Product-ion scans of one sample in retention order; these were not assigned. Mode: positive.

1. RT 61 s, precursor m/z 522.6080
peak 102.0869 / 130
peak 177.1067 / 125
peak 184.8894 / 117
peak 222.9194 / 114
peak 256.2667 / 106
peak 262.1401 / 122
peak 270.3138 / 1000
peak 272.2807 / 114
peak 275.1091 / 114
peak 297.3146 / 109
peak 300.3458 / 111
peak 355.3743 / 151
peak 388.8596 / 119
peak 393.2173 / 117
peak 405.1866 / 111
peak 406.9433 / 117
peak 410.3027 / 119
peak 420.9211 / 119
peak 456.8471 / 119
peak 464.4936 / 111
peak 480.5012 / 170
peak 481.5000 / 164
peak 485.2877 / 109
peak 485.7675 / 109
peak 488.7594 / 119
peak 519.3197 / 156
peak 519.5964 / 106
peak 520.5019 / 109
peak 520.8011 / 149

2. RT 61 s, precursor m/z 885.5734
peak 158.9628 / 137
peak 223.0204 / 83
peak 226.9476 / 179
peak 294.9347 / 125
peak 328.9384 / 104
peak 338.9474 / 104
peak 362.9174 / 72
peak 376.2365 / 72
peak 385.8989 / 76
peak 409.1867 / 78
peak 430.9204 / 124
peak 439.2673 / 73
peak 456.8598 / 73
peak 460.2225 / 99
peak 460.3463 / 76
peak 462.2571 / 85
peak 466.5330 / 1000
peak 467.5316 / 260
peak 468.5466 / 106
peak 516.2720 / 89
peak 522.5929 / 185
peak 561.1829 / 83
peak 575.2628 / 101
peak 727.3171 / 80
peak 751.3118 / 73
peak 751.5292 / 290
peak 752.5279 / 340
peak 809.5505 / 75
peak 815.4847 / 96
peak 815.5247 / 109
peak 815.6944 / 83
peak 817.8672 / 76
peak 825.2950 / 106
peak 825.5278 / 257
peak 826.5338 / 327
peak 827.5344 / 112

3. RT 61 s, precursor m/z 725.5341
peak 109.0283 / 118
peak 109.1010 / 150
peak 169.0231 / 124
peak 185.0394 / 205
peak 185.0783 / 137
peak 204.0649 / 126
peak 211.1991 / 226
peak 226.9513 / 213
peak 240.2410 / 121
peak 242.1544 / 153
peak 243.0806 / 147
peak 258.2491 / 132
peak 279.1945 / 118
peak 307.2252 / 518
peak 311.1934 / 168
peak 314.2979 / 124
peak 316.2840 / 137
peak 405.1345 / 126
peak 456.8515 / 145
peak 461.2777 / 139
peak 467.1913 / 142
peak 469.2755 / 1000
peak 470.2797 / 287
peak 497.3062 / 529
peak 498.3067 / 229
peak 511.3407 / 129
peak 525.3376 / 132
peak 540.8929 / 126
peak 570.5619 / 145
peak 588.2684 / 132
peak 615.0837 / 121
peak 655.4256 / 145
peak 657.3702 / 255
peak 708.2227 / 121
peak 722.4780 / 121
peak 723.4737 / 182

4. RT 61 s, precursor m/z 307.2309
peak 151.1433 / 515
peak 158.9492 / 412
peak 209.9927 / 536
peak 230.9544 / 557
peak 246.9287 / 1000
peak 254.9048 / 392
peak 263.8961 / 433
peak 291.8797 / 371
peak 305.1533 / 371

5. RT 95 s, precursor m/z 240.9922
peak 96.9354 / 55
peak 113.0594 / 65
peak 119.0844 / 64
peak 119.9111 / 59
peak 127.0586 / 68
peak 134.9350 / 62
peak 134.9557 / 57
peak 135.0806 / 51
peak 136.9599 / 62
peak 137.0307 / 80
peak 141.9718 / 71
peak 147.9527 / 51
peak 159.9700 / 72
peak 161.9521 / 61
peak 162.9719 / 1000
peak 163.9760 / 148
peak 164.9657 / 112
peak 176.9468 / 88
peak 176.9733 / 72
peak 180.9350 / 59
peak 180.9806 / 193
peak 181.0046 / 68
peak 181.1144 / 64
peak 185.0922 / 57
peak 190.9707 / 75
peak 194.9825 / 58
peak 197.9787 / 81
peak 198.0039 / 70
peak 201.1022 / 80
peak 201.1841 / 55
peak 203.1112 / 70
peak 217.9907 / 55
peak 222.1894 / 55
peak 239.0861 / 58
peak 239.2030 / 72

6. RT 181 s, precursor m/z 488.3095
peak 143.0840 / 148
peak 216.0237 / 208
peak 245.1563 / 184
peak 273.1099 / 204
peak 279.1556 / 180
peak 290.1694 / 176
peak 295.1746 / 180
peak 317.1529 / 152
peak 337.2577 / 172
peak 359.2506 / 188
peak 406.2463 / 156
peak 409.1841 / 160
peak 411.9991 / 160
peak 412.2753 / 168
peak 413.2675 / 488
peak 414.2683 / 240
peak 415.2784 / 140
peak 432.2735 / 156
peak 436.2521 / 152
peak 444.3055 / 148
peak 444.5111 / 172
peak 449.7885 / 100
peak 460.0447 / 164
peak 466.3157 / 144
peak 470.2833 / 1000
peak 471.2842 / 200
peak 472.2960 / 308
peak 474.2704 / 196
peak 481.5671 / 148
peak 485.3043 / 188
peak 486.2913 / 148

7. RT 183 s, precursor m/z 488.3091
peak 141.0766 / 188
peak 158.0798 / 246
peak 161.1197 / 188
peak 257.9743 / 174
peak 282.1323 / 165
peak 307.2260 / 353
peak 334.8670 / 183
peak 339.2005 / 196
peak 355.2545 / 161
peak 363.1192 / 201
peak 385.7468 / 214
peak 395.2211 / 156
peak 398.2141 / 246
peak 403.0583 / 165
peak 405.1949 / 250
peak 412.2754 / 255
peak 412.9277 / 250
peak 413.2654 / 286
peak 414.2756 / 170
peak 418.8781 / 196
peak 420.1826 / 165
peak 421.3135 / 161
peak 425.3224 / 174
peak 430.2830 / 174
peak 431.3013 / 165
peak 470.2906 / 1000
peak 471.2886 / 174
peak 476.7821 / 214
peak 485.3146 / 161
peak 485.7986 / 214
peak 486.1057 / 165
peak 486.2523 / 228

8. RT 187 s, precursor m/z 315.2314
peak 65.8970 / 500
peak 191.1083 / 463
peak 205.0333 / 427
peak 222.8278 / 475
peak 222.8843 / 475
peak 225.2139 / 561
peak 230.9610 / 707
peak 233.0771 / 439
peak 235.1266 / 658
peak 251.1696 / 780
peak 251.2327 / 549
peak 257.9684 / 463
peak 267.9570 / 524
peak 268.8896 / 500
peak 277.0113 / 427
peak 299.1198 / 597
peak 313.1665 / 536
peak 313.2128 / 1000

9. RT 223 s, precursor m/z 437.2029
peak 137.0634 / 637
peak 239.1671 / 561
peak 282.9124 / 621
peak 283.9344 / 531
peak 298.9410 / 712
peak 301.2027 / 576
peak 308.9094 / 621
peak 321.0102 / 1000
peak 324.3817 / 864
peak 325.9141 / 773
peak 329.8713 / 606
peak 350.8910 / 591
peak 353.2025 / 606
peak 358.8469 / 576
peak 375.1189 / 667
peak 393.8304 / 667
peak 397.2068 / 591
peak 400.6932 / 940
peak 435.0392 / 561
peak 435.1796 / 364
peak 435.2948 / 819

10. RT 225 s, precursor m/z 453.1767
peak 238.1055 / 774
peak 239.1599 / 661
peak 288.2839 / 645
peak 296.1532 / 710
peak 298.9325 / 613
peak 299.1302 / 823
peak 299.9673 / 661
peak 319.0405 / 597
peak 323.2213 / 742
peak 336.9323 / 629
peak 355.9834 / 823
peak 370.8713 / 677
peak 372.9325 / 710
peak 374.9107 / 710
peak 375.1458 / 564
peak 381.1448 / 564
peak 389.1049 / 694
peak 391.2239 / 581
peak 409.8686 / 645
peak 412.9568 / 645
peak 428.5145 / 710
peak 451.2159 / 1000

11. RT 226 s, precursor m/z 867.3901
peak 226.9511 / 47
peak 301.1716 / 65
peak 301.2096 / 51
peak 437.1869 / 100
peak 437.8972 / 51
peak 453.1671 / 1000
peak 454.1722 / 362
peak 455.1702 / 132
peak 462.0359 / 50
peak 520.8781 / 73
peak 563.8137 / 70
peak 577.1287 / 65
peak 661.7662 / 62
peak 743.7554 / 51
peak 750.9048 / 48
peak 754.3940 / 50
peak 767.6812 / 54
peak 785.2618 / 52

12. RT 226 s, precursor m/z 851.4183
peak 226.9500 / 64
peak 431.1258 / 49
peak 437.1928 / 1000
peak 437.8209 / 41
peak 438.1970 / 199
peak 439.1946 / 132
peak 641.6301 / 31
peak 691.6688 / 31
peak 693.7693 / 34
peak 738.0118 / 38
peak 771.4069 / 37
peak 785.7069 / 32
peak 800.7070 / 31
peak 813.3949 / 31
peak 828.0486 / 37

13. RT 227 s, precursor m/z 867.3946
peak 167.0651 / 71
peak 267.9632 / 56
peak 437.1897 / 94
peak 438.1922 / 42
peak 453.1666 / 1000
peak 454.1711 / 269
peak 454.2479 / 60
peak 455.0967 / 47
peak 455.1555 / 168
peak 456.1572 / 64
peak 503.0893 / 74
peak 521.1408 / 45
peak 572.7183 / 47
peak 654.7948 / 61
peak 663.1124 / 57
peak 696.5716 / 50
peak 717.0115 / 46
peak 731.8770 / 48
peak 756.8384 / 45
peak 769.1642 / 53
peak 777.6994 / 51
peak 797.3989 / 46
peak 803.3618 / 47
peak 813.3665 / 59
peak 815.0475 / 45
peak 823.6216 / 52

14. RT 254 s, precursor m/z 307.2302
peak 101.0620 / 259
peak 132.0282 / 265
peak 136.9140 / 259
peak 183.0667 / 306
peak 195.0655 / 401
peak 219.0672 / 354
peak 227.1742 / 340
peak 230.8971 / 293
peak 239.0949 / 265
peak 247.8868 / 238
peak 248.0028 / 313
peak 249.1544 / 286
peak 249.9939 / 259
peak 251.1849 / 265
peak 252.0531 / 252
peak 262.0887 / 333
peak 286.0726 / 381
peak 287.2400 / 374
peak 305.1581 / 1000
peak 305.1966 / 218
peak 305.2813 / 238

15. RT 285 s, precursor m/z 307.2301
peak 130.1735 / 354
peak 138.9996 / 416
peak 152.9451 / 372
peak 218.9028 / 425
peak 220.9423 / 451
peak 222.9348 / 354
peak 230.9672 / 363
peak 231.1305 / 416
peak 231.1699 / 390
peak 235.1724 / 558
peak 237.0655 / 496
peak 237.9980 / 451
peak 238.9416 / 372
peak 240.9826 / 390
peak 255.8916 / 407
peak 266.0967 / 310
peak 268.0679 / 372
peak 272.8749 / 425
peak 305.1180 / 266
peak 305.1566 / 1000
peak 305.2057 / 699

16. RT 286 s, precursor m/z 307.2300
peak 101.0022 / 328
peak 161.1302 / 297
peak 162.9762 / 344
peak 189.0258 / 328
peak 199.9891 / 359
peak 202.1849 / 289
peak 221.0105 / 289
peak 230.8947 / 344
peak 231.1034 / 297
peak 241.0322 / 297
peak 242.8990 / 352
peak 248.9792 / 328
peak 249.0546 / 344
peak 256.1401 / 281
peak 258.0548 / 562
peak 259.2167 / 375
peak 265.8145 / 305
peak 305.1083 / 375
peak 305.1555 / 1000
peak 305.2091 / 399
peak 305.2682 / 344

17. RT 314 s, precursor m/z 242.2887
peak 134.9998 / 651
peak 140.9611 / 523
peak 143.9996 / 419
peak 159.9751 / 465
peak 160.0506 / 442
peak 162.1144 / 605
peak 162.9728 / 1000
peak 164.9190 / 465
peak 165.1645 / 512
peak 171.1260 / 628
peak 182.1607 / 512
peak 199.1202 / 465
peak 199.9890 / 430
peak 225.1453 / 430

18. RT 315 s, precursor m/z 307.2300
peak 105.0647 / 112
peak 151.0654 / 138
peak 163.9874 / 135
peak 168.9175 / 112
peak 230.8915 / 132
peak 253.3065 / 189
peak 284.9379 / 109
peak 286.9142 / 123
peak 287.1982 / 117
peak 290.1726 / 109
peak 297.1061 / 149
peak 305.1582 / 1000
peak 305.2033 / 272

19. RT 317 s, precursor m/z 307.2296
peak 101.0622 / 201
peak 141.0154 / 214
peak 152.9499 / 192
peak 157.0882 / 201
peak 176.0030 / 183
peak 182.2224 / 170
peak 220.9216 / 165
peak 230.8703 / 237
peak 231.9057 / 183
peak 232.0876 / 228
peak 240.8992 / 188
peak 244.2159 / 188
peak 245.1187 / 246
peak 258.8514 / 161
peak 279.0889 / 165
peak 280.8572 / 170
peak 284.7632 / 161
peak 289.1394 / 179
peak 291.1532 / 183
peak 305.1560 / 1000
peak 305.2067 / 165
peak 305.2402 / 205

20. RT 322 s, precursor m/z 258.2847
peak 90.0415 / 865
peak 95.0906 / 966
peak 98.9822 / 865
peak 113.1315 / 797
peak 123.1166 / 865
peak 124.8652 / 746
peak 131.9783 / 610
peak 132.9748 / 695
peak 133.0987 / 644
peak 146.9571 / 712
peak 151.1168 / 1000
peak 173.8813 / 627
peak 186.9165 / 712
peak 189.0860 / 627
peak 189.1681 / 746
peak 196.9692 / 661
peak 200.9190 / 644
peak 203.9518 / 797
peak 207.1689 / 763
peak 208.0970 / 746
peak 213.0327 / 695
peak 214.9163 / 644
peak 215.0856 / 746
peak 219.0972 / 983
peak 220.9394 / 932
peak 228.0515 / 966
peak 232.9254 / 847
peak 238.2530 / 627
peak 240.2651 / 712
peak 241.9538 / 949
peak 245.1188 / 627
peak 256.1082 / 627
peak 256.2628 / 882
peak 256.2959 / 475

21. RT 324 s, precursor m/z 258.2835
peak 97.1001 / 412
peak 114.1371 / 275
peak 119.0823 / 344
peak 121.0976 / 321
peak 129.0655 / 305
peak 133.1010 / 389
peak 137.0914 / 282
peak 147.1043 / 267
peak 151.1070 / 336
peak 155.1138 / 290
peak 158.9321 / 328
peak 163.1474 / 427
peak 179.0686 / 367
peak 182.0935 / 305
peak 183.1721 / 267
peak 189.1626 / 1000
peak 190.1713 / 359
peak 192.9480 / 412
peak 197.0418 / 344
peak 198.1581 / 290
peak 206.9157 / 282
peak 207.1677 / 298
peak 219.0000 / 359
peak 224.1102 / 405
peak 256.2589 / 367

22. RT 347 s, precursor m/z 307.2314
peak 130.0827 / 233
peak 149.0273 / 327
peak 157.0783 / 233
peak 160.1363 / 308
peak 162.9772 / 233
peak 213.0762 / 295
peak 220.9364 / 352
peak 223.1311 / 289
peak 226.0841 / 302
peak 227.9583 / 258
peak 245.9577 / 252
peak 246.2075 / 233
peak 246.9013 / 245
peak 247.1609 / 252
peak 259.8708 / 264
peak 265.8988 / 308
peak 273.0801 / 289
peak 287.1563 / 277
peak 292.9969 / 233
peak 295.0856 / 283
peak 297.9542 / 289
peak 305.1568 / 1000
peak 305.2438 / 220

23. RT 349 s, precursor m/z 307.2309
peak 128.9571 / 133
peak 155.1065 / 204
peak 162.1526 / 136
peak 197.9790 / 129
peak 234.0569 / 191
peak 236.9126 / 146
peak 248.2073 / 162
peak 251.9117 / 172
peak 252.0697 / 136
peak 265.1368 / 168
peak 269.0956 / 120
peak 278.2187 / 149
peak 304.7747 / 223
peak 305.1564 / 1000

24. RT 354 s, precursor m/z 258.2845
peak 105.9111 / 456
peak 125.1300 / 468
peak 128.1154 / 544
peak 149.0225 / 481
peak 151.1487 / 570
peak 155.1759 / 443
peak 157.1258 / 456
peak 165.1621 / 481
peak 171.0897 / 544
peak 174.0257 / 532
peak 174.9564 / 570
peak 179.0155 / 557
peak 183.0699 / 494
peak 185.9030 / 570
peak 189.1635 / 494
peak 190.1632 / 1000
peak 198.0518 / 443
peak 198.9014 / 658
peak 199.1176 / 557
peak 203.0094 / 684
peak 207.1708 / 658
peak 213.0241 / 608
peak 215.1441 / 494
peak 227.1328 / 544
peak 234.9194 / 722
peak 241.0199 / 494
peak 243.1163 / 443
peak 245.9298 / 646
peak 256.1242 / 519
peak 256.2634 / 861
peak 256.3003 / 962

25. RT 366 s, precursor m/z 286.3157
peak 81.0628 / 385
peak 111.1169 / 377
peak 123.1190 / 492
peak 141.9556 / 311
peak 148.9425 / 320
peak 151.0706 / 344
peak 154.9010 / 426
peak 161.1355 / 377
peak 163.1503 / 328
peak 167.9130 / 344
peak 176.0033 / 361
peak 189.1613 / 467
peak 207.1773 / 311
peak 216.0151 / 418
peak 220.2067 / 336
peak 220.9317 / 984
peak 225.0919 / 377
peak 242.2453 / 320
peak 248.2357 / 287
peak 248.8382 / 311
peak 249.2434 / 451
peak 253.2137 / 377
peak 257.0809 / 393
peak 276.8330 / 435
peak 284.2535 / 418
peak 284.2910 / 1000
peak 284.3374 / 459

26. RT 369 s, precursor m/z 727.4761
peak 199.0923 / 964
peak 244.9849 / 614
peak 259.1142 / 1000
peak 265.0297 / 649
peak 289.9185 / 754
peak 313.2764 / 649
peak 383.8892 / 702
peak 450.8192 / 631
peak 467.8039 / 895
peak 579.1005 / 737
peak 635.2445 / 719
peak 642.1103 / 772
peak 642.3524 / 666
peak 685.2311 / 614
peak 706.4904 / 702
peak 724.5164 / 666
peak 725.0025 / 877

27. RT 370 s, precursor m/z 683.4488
peak 131.0743 / 387
peak 133.0459 / 538
peak 156.0746 / 358
peak 219.0912 / 481
peak 249.8843 / 377
peak 274.9085 / 443
peak 280.8906 / 387
peak 301.1458 / 500
peak 320.8924 / 358
peak 323.2256 / 491
peak 336.2603 / 330
peak 347.1725 / 368
peak 352.9032 / 415
peak 375.1997 / 340
peak 397.9924 / 340
peak 419.2333 / 566
peak 433.8913 / 358
peak 435.2131 / 377
peak 463.1660 / 406
peak 481.1955 / 330
peak 525.9505 / 425
peak 526.4207 / 330
peak 582.7652 / 443
peak 597.3396 / 321
peak 598.7870 / 500
peak 614.8237 / 358
peak 636.9257 / 330
peak 640.8497 / 377
peak 650.1134 / 387
peak 662.4640 / 519
peak 663.4515 / 528
peak 674.8554 / 387
peak 679.4738 / 1000
peak 680.4783 / 500
peak 681.4819 / 226

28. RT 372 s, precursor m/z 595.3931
peak 171.0630 / 562
peak 196.0654 / 450
peak 199.0952 / 416
peak 331.1805 / 371
peak 361.2076 / 495
peak 366.9192 / 393
peak 394.8585 / 450
peak 431.2262 / 393
peak 469.1699 / 551
peak 469.2303 / 405
peak 509.2600 / 1000
peak 510.1059 / 483
peak 536.8248 / 472
peak 575.2662 / 438
peak 586.9778 / 551
peak 591.4137 / 303
peak 592.4180 / 663

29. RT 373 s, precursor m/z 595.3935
peak 124.0792 / 537
peak 149.0226 / 525
peak 158.9624 / 612
peak 169.0833 / 550
peak 200.9474 / 462
peak 224.9097 / 525
peak 243.1195 / 1000
peak 244.1292 / 600
peak 268.1334 / 488
peak 271.1466 / 562
peak 275.1267 / 500
peak 310.9033 / 512
peak 319.2513 / 475
peak 321.8990 / 475
peak 331.1779 / 737
peak 363.1697 / 450
peak 367.8843 / 512
peak 392.8677 / 612
peak 509.2776 / 525
peak 512.7885 / 788
peak 519.7891 / 437
peak 522.4652 / 450
peak 548.7975 / 462
peak 551.9913 / 462
peak 580.8074 / 625
peak 584.8676 / 712
peak 592.4337 / 400

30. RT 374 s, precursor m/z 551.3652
peak 156.0748 / 162
peak 158.9624 / 104
peak 171.0585 / 66
peak 173.0950 / 77
peak 200.0991 / 95
peak 262.1057 / 102
peak 275.1267 / 79
peak 317.2346 / 79
peak 336.9400 / 73
peak 366.3056 / 86
peak 371.1977 / 95
peak 418.8699 / 77
peak 428.8488 / 79
peak 462.8497 / 73
peak 465.2456 / 68
peak 485.1687 / 88
peak 509.5306 / 80
peak 551.3570 / 1000

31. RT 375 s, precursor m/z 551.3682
peak 127.0407 / 706
peak 158.9596 / 721
peak 169.0830 / 750
peak 171.0634 / 765
peak 189.0722 / 691
peak 201.0571 / 647
peak 208.8929 / 529
peak 215.1000 / 971
peak 218.9557 / 529
peak 240.9084 / 529
peak 260.9241 / 529
peak 271.1396 / 735
peak 273.2247 / 515
peak 299.1163 / 882
peak 303.1331 / 544
peak 307.2393 / 515
peak 334.9659 / 691
peak 350.9392 / 529
peak 362.8391 / 559
peak 374.1671 / 618
peak 402.8872 / 706
peak 414.9814 / 647
peak 425.7994 / 765
peak 465.2503 / 603
peak 465.3530 / 603
peak 481.2522 / 559
peak 508.9818 / 632
peak 528.0018 / 868
peak 549.1463 / 603
peak 549.2629 / 1000
peak 549.5055 / 779

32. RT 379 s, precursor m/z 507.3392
peak 131.9943 / 849
peak 156.0796 / 830
peak 170.0888 / 849
peak 190.1247 / 925
peak 215.0915 / 755
peak 237.9275 / 736
peak 243.1193 / 868
peak 243.9331 / 812
peak 259.1270 / 849
peak 260.1147 / 981
peak 276.9618 / 1000
peak 287.1497 / 774
peak 302.1638 / 830
peak 307.2187 / 660
peak 307.9587 / 793
peak 341.2388 / 698
peak 351.8499 / 812
peak 356.9117 / 793
peak 371.1656 / 963
peak 371.9570 / 755
peak 381.1863 / 1000
peak 391.1926 / 680
peak 397.4886 / 717
peak 415.4766 / 680
peak 421.1552 / 680
peak 421.2155 / 849
peak 424.1832 / 680
peak 440.9138 / 736
peak 445.8801 / 660
peak 458.3344 / 698
peak 461.0313 / 660
peak 467.0164 / 717
peak 487.3408 / 698
peak 490.1745 / 680
peak 503.3939 / 830
peak 505.1838 / 660

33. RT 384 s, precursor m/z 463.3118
peak 155.0693 / 722
peak 156.0772 / 584
peak 162.0436 / 695
peak 171.0577 / 569
peak 199.0951 / 528
peak 215.0824 / 528
peak 243.1132 / 584
peak 244.1259 / 556
peak 262.9260 / 722
peak 275.1563 / 737
peak 283.0498 / 486
peak 317.1884 / 667
peak 319.1516 / 542
peak 321.1815 / 514
peak 327.8467 / 514
peak 329.2229 / 389
peak 337.0897 / 680
peak 337.1532 / 917
peak 338.1652 / 667
peak 352.9110 / 737
peak 377.1946 / 1000
peak 379.1512 / 403
peak 380.8575 / 486
peak 386.2835 / 528
peak 408.2064 / 500
peak 419.1867 / 542
peak 420.1872 / 347
peak 435.2319 / 500
peak 461.3201 / 333

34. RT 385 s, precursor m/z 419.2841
peak 120.9882 / 822
peak 127.0386 / 1000
peak 140.9116 / 840
peak 155.0951 / 946
peak 171.0637 / 732
peak 194.0390 / 946
peak 216.9198 / 696
peak 217.1104 / 714
peak 221.1556 / 696
peak 287.1464 / 750
peak 293.1335 / 518
peak 295.1918 / 679
peak 305.8911 / 875
peak 321.0139 / 679
peak 333.1690 / 572
peak 338.9010 / 786
peak 341.1691 / 768
peak 341.2390 / 661
peak 348.2231 / 804
peak 349.1874 / 732
peak 360.8444 / 661
peak 374.6567 / 768
peak 377.0877 / 732
peak 395.9348 / 768
peak 398.9543 / 750
peak 416.3657 / 679

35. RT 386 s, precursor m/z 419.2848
peak 143.0579 / 702
peak 176.0692 / 790
peak 199.0980 / 895
peak 213.9111 / 649
peak 226.9470 / 649
peak 245.1035 / 719
peak 271.1532 / 737
peak 292.9904 / 702
peak 313.1147 / 649
peak 318.1357 / 702
peak 333.1803 / 614
peak 333.8818 / 790
peak 334.1692 / 684
peak 334.9300 / 772
peak 342.6818 / 842
peak 350.8876 / 755
peak 351.8875 / 649
peak 353.9290 / 842
peak 363.1886 / 1000
peak 370.0290 / 807
peak 374.8919 / 790
peak 375.9292 / 755
peak 376.2071 / 614
peak 383.2191 / 667
peak 408.9871 / 667
peak 414.1595 / 790
peak 416.1547 / 842

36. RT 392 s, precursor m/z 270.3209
peak 97.0982 / 661
peak 109.0972 / 645
peak 113.1272 / 774
peak 123.1121 / 774
peak 125.0943 / 645
peak 133.0941 / 597
peak 133.9657 / 693
peak 135.0005 / 919
peak 142.1735 / 564
peak 147.1115 / 903
peak 147.9189 / 1000
peak 155.1028 / 645
peak 213.9224 / 645
peak 218.9528 / 710
peak 219.8903 / 854
peak 231.1154 / 790
peak 245.2029 / 758
peak 250.1833 / 645
peak 251.2021 / 854

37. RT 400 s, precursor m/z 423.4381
peak 129.0543 / 322
peak 140.1399 / 1000
peak 158.9297 / 430
peak 163.1069 / 306
peak 175.0776 / 297
peak 206.9674 / 454
peak 252.9172 / 322
peak 288.9141 / 628
peak 305.9154 / 422
peak 308.8729 / 388
peak 313.2075 / 364
peak 314.9344 / 306
peak 323.0104 / 339
peak 339.1978 / 306
peak 357.1450 / 314
peak 358.0257 / 413
peak 365.8408 / 314
peak 370.8793 / 347
peak 385.1764 / 339
peak 386.1779 / 364
peak 397.8459 / 388
peak 419.2691 / 545
peak 419.7487 / 339
peak 420.3266 / 322
peak 421.1946 / 422
peak 421.2354 / 512
peak 421.3759 / 422

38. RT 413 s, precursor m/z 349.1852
peak 153.1249 / 597
peak 220.9337 / 480
peak 265.0072 / 740
peak 267.9215 / 675
peak 268.9160 / 610
peak 270.3246 / 571
peak 276.7235 / 493
peak 280.0809 / 455
peak 283.9078 / 480
peak 285.1667 / 610
peak 290.0509 / 493
peak 309.1939 / 429
peak 310.2041 / 506
peak 312.3156 / 519
peak 320.3618 / 519
peak 322.0704 / 455
peak 329.2480 / 455
peak 347.1305 / 662
peak 347.2531 / 1000

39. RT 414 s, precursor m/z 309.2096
peak 111.0455 / 110
peak 119.0824 / 140
peak 149.0226 / 119
peak 164.9806 / 142
peak 201.8852 / 108
peak 211.9854 / 108
peak 230.8918 / 134
peak 242.9271 / 154
peak 260.8312 / 108
peak 264.9425 / 102
peak 276.0518 / 154
peak 296.1364 / 102
peak 307.1892 / 119
peak 307.2211 / 1000

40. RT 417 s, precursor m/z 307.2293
peak 98.9860 / 296
peak 101.0041 / 292
peak 155.0071 / 241
peak 160.1335 / 162
peak 195.9229 / 176
peak 205.0759 / 162
peak 220.9293 / 181
peak 224.0951 / 190
peak 227.9611 / 181
peak 230.2506 / 218
peak 242.0990 / 195
peak 244.9098 / 208
peak 258.8640 / 218
peak 268.1856 / 190
peak 287.2336 / 167
peak 305.1549 / 1000
peak 305.2100 / 190

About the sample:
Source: Cyanobacteria
Mass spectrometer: maXis
Preparation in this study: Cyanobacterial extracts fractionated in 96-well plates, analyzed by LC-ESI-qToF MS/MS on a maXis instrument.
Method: LC-ESI-qToF MS/MS, maXis
Title: Cyanobacteria
Accession: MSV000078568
